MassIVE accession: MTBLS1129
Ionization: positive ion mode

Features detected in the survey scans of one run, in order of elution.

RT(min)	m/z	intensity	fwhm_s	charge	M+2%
1.49	371.051	9.5e3	6	1	-
1.49	574.161	7.7e3	4	1	-
1.49	269.086	5.9e3	6	-	-
1.49	154.021	3.3e3	6	-	-
1.49	621.119	3.0e3	4	1	-
1.49	388.042	2.8e3	6	-	-
1.49	413.088	2.5e3	6	-	-
1.49	216.089	2.2e3	2	-	-
1.49	429.067	7.7e3	6	1	-
1.49	119.035	5.6e3	6	-	-
1.49	193.004	5.1e3	7	-	-
1.49	237.989	3.9e3	6	-	-
1.49	370.028	3.4e3	6	-	-
1.49	559.392	3.1e3	2	-	-
1.49	369.012	2.6e3	6	-	-
1.49	638.110	2.3e3	5	-	-
1.50	412.077	9.0e3	7	-	-
1.50	483.000	5.0e3	7	1	-
1.50	337.060	2.5e3	2	1	-
1.50	396.099	2.3e3	6	1	-
1.52	77.040	1.1e4	2	-	-
1.52	198.940	1.0e4	1	-	-
1.52	194.154	9.3e3	12	-	-
1.52	318.879	8.9e3	1	-	-
1.52	88.024	7.8e3	21	-	-
1.52	280.100	7.8e3	2	-	-
1.52	100.113	6.7e3	1	-	-
1.52	299.045	6.5e3	2	-	-
1.52	350.835	6.4e3	2	-	-
1.52	231.908	6.3e3	49	-	-
1.52	220.876	5.9e3	2	-	-
1.52	345.883	5.4e3	2	-	-
1.52	368.846	4.7e3	2	-	-
1.52	458.859	3.7e3	2	-	-
1.52	297.920	3.4e3	3	-	-
1.52	428.004	3.1e3	3	-	-
1.53	239.966	3.8e3	5	-	-
1.55	173.002	3.4e3	9	-	-
1.56	282.903	2.4e3	5	1	-
1.57	215.092	6.4e3	134	-	-
1.57	112.007	2.4e3	70	-	-
1.58	257.975	1.1e4	5	-	-
1.58	247.167	2.1e3	16	-	-
1.58	271.913	2.2e3	4	-	-
1.59	239.966	3.5e3	3	-	-
1.59	236.992	2.6e3	4	-	-
1.60	272.933	4.0e3	13	-	-
1.61	172.998	3.4e3	4	-	-
1.61	275.984	2.4e3	4	-	-
1.61	216.089	2.5e3	10	-	-
1.63	282.907	2.5e3	12	-	-
1.63	236.989	2.5e3	3	-	-
1.64	279.907	2.5e3	22	-	-
1.64	263.928	2.7e3	18	-	-
1.65	357.079	3.2e3	25	1	-
1.66	239.969	3.9e3	5	-	-
1.67	173.078	1.0e4	5	-	-
1.67	338.948	3.6e3	49	-	-
1.68	236.986	2.8e3	3	-	-
1.68	241.995	2.4e3	13	-	-
1.68	185.559	3.5e3	48	-	-
1.69	220.166	2.2e3	2	-	-
1.70	325.919	2.8e3	21	-	-
1.71	204.045	3.8e3	52	1	16
1.72	290.944	1.2e4	52	-	-
1.72	254.997	4.2e3	8	-	-
1.72	258.979	2.4e3	50	-	-
1.72	258.130	2.3e3	5	-	-
1.73	220.023	1.4e4	51	-	-
1.73	79.018	1.1e4	77	-	-
1.73	108.536	5.0e3	50	-	-
1.74	187.056	1.3e4	72	-	-
1.74	118.122	9.6e3	49	-	-
1.74	274.965	5.0e3	51	-	-
1.74	239.969	3.5e3	4	-	-
1.74	190.004	2.4e3	77	-	-
1.75	291.964	3.4e3	52	-	-
1.75	275.987	3.2e3	12	-	-
1.75	147.989	2.8e3	60	-	-
1.75	257.979	1.3e4	11	-	-
1.75	162.007	5.5e3	70	-	-
1.77	334.027	4.0e3	3	2	-
1.77	308.954	3.3e3	20	-	-
1.77	112.050	2.9e3	3	-	-
1.77	241.995	2.3e3	5	-	-
1.78	375.114	9.9e3	3	1	-
1.78	275.073	4.0e3	4	-	-
1.78	250.080	3.8e3	6	-	-
1.78	271.920	2.5e3	5	-	-
1.78	293.071	2.3e3	2	-	-
1.78	275.077	3.3e3	4	-	-
1.78	236.992	2.5e3	3	-	-
1.79	920.276	4.4e3	3	2	-
1.79	258.130	3.0e3	3	-	-
1.80	350.659	3.8e3	2	-	-
1.81	413.895	2.8e3	3	-	-
1.81	310.674	2.2e3	3	2	-
1.82	304.639	3.3e3	2	-	-
1.82	412.254	5.6e3	3	-	-
1.82	285.667	5.4e3	3	2	-
1.82	570.323	3.2e3	3	1	-
1.83	417.203	2.3e3	3	2	-
1.84	192.066	9.8e3	2	-	-
1.84	209.092	5.4e3	2	-	-
1.84	146.058	5.3e3	3	-	-
1.84	272.933	4.6e3	14	-	-
1.84	371.231	2.5e3	3	2	-
1.84	275.990	2.3e3	3	-	-
1.85	255.942	1.0e4	3	-	-
1.85	231.910	3.1e3	3	-	-
1.85	239.969	4.0e3	7	-	-
1.85	301.075	2.5e3	22	-	-
1.85	218.974	2.4e3	17	-	-
1.85	603.259	2.2e3	3	-	-
1.86	351.165	7.9e3	2	2	-
1.86	167.011	7.7e3	52	-	-
1.86	331.620	2.9e3	2	2	-
1.86	370.138	2.7e3	3	2	-
1.86	522.256	2.5e3	2	-	-
1.86	624.284	2.5e3	2	-	-
1.86	244.165	2.2e3	3	-	-
1.86	309.664	7.3e3	2	-	-
1.86	261.633	2.8e3	3	-	-
1.86	328.639	2.6e3	3	-	-
1.87	271.670	8.0e3	2	2	-
1.87	334.518	5.6e3	3	-	-
1.87	299.647	4.8e3	2	2	-
1.87	338.047	4.1e3	2	-	-
1.87	652.058	3.7e3	2	-	-
1.87	330.057	2.7e3	3	-	-
1.87	367.561	2.2e3	3	2	-
1.87	604.303	2.2e3	3	-	-
1.87	542.066	1.4e4	2	1	-
1.87	653.109	1.3e4	2	-	-
1.87	136.062	1.1e4	3	-	-
1.87	560.341	7.9e3	2	1	-
1.87	278.071	5.0e3	2	-	-
1.87	388.010	4.5e3	2	2	-
1.87	691.062	3.9e3	2	1	-
1.87	582.320	3.6e3	2	-	-
1.87	375.552	3.4e3	2	-	-
1.87	383.009	2.8e3	2	-	-
1.87	236.986	2.3e3	2	-	-
1.88	112.050	1.2e4	3	-	-
1.88	668.033	6.6e3	3	-	-
1.88	268.107	3.8e3	5	-	-
1.88	335.057	6.6e3	2	2	-
1.88	556.002	5.1e3	3	-	-
1.88	550.117	4.8e3	2	-	-
1.88	363.036	4.8e3	2	1	-
1.88	518.055	4.4e3	2	1	-
1.88	354.531	3.8e3	3	-	-
1.88	405.010	3.1e3	2	2	-
1.88	324.060	2.9e3	2	-	-
1.88	373.003	2.7e3	2	-	-
1.88	124.086	2.6e3	7	-	-
1.88	574.132	2.5e3	2	-	-
1.88	420.083	2.1e3	2	-	-
1.89	247.167	3.5e3	5	-	-
1.89	707.052	3.1e3	3	1	-
1.89	294.536	2.8e3	2	-	-
1.89	378.211	2.8e3	2	3	-
1.89	286.144	2.5e3	3	-	-
1.89	498.556	8.2e3	2	2	-
1.89	391.672	4.0e3	2	2	-
1.89	310.175	3.7e3	8	-	-
1.89	517.528	3.1e3	2	-	-
1.89	490.567	2.2e3	3	-	-
1.90	738.370	9.7e3	2	1	-
1.90	358.700	5.7e3	2	2	-
1.90	442.277	4.0e3	2	1	-
1.90	493.290	3.3e3	2	2	-
1.90	506.549	2.5e3	2	-	-
1.90	377.673	2.2e3	2	-	-
1.90	654.095	7.5e3	2	-	-
1.90	486.285	3.9e3	3	2	-
1.90	487.039	3.0e3	2	-	-
1.90	453.188	2.2e3	2	-	-
1.91	102.046	1.2e4	2	-	-
1.91	333.991	1.1e4	3	-	-
1.91	91.054	1.1e4	2	1	-
1.91	119.072	8.6e3	2	-	-
1.91	204.034	7.6e3	1	-	-
1.91	302.000	7.2e3	3	-	-
1.91	188.067	7.2e3	2	-	-
1.91	572.136	5.9e3	2	-	-
1.91	434.212	5.2e3	2	2	-
1.91	391.096	4.0e3	2	-	-
1.91	117.056	3.3e3	2	-	-
1.91	393.027	2.4e3	3	-	-
1.91	534.192	2.3e3	1	-	-
1.91	377.051	2.2e3	3	-	-
1.91	267.029	1.2e4	3	-	-
1.91	131.049	8.4e3	1	-	-
1.91	279.092	6.9e3	89	-	-
1.91	234.059	6.7e3	3	1	-
1.91	93.070	6.0e3	2	-	-
1.91	453.066	5.7e3	2	1	-
1.91	77.039	4.7e3	3	-	-
1.91	272.021	4.0e3	3	-	-
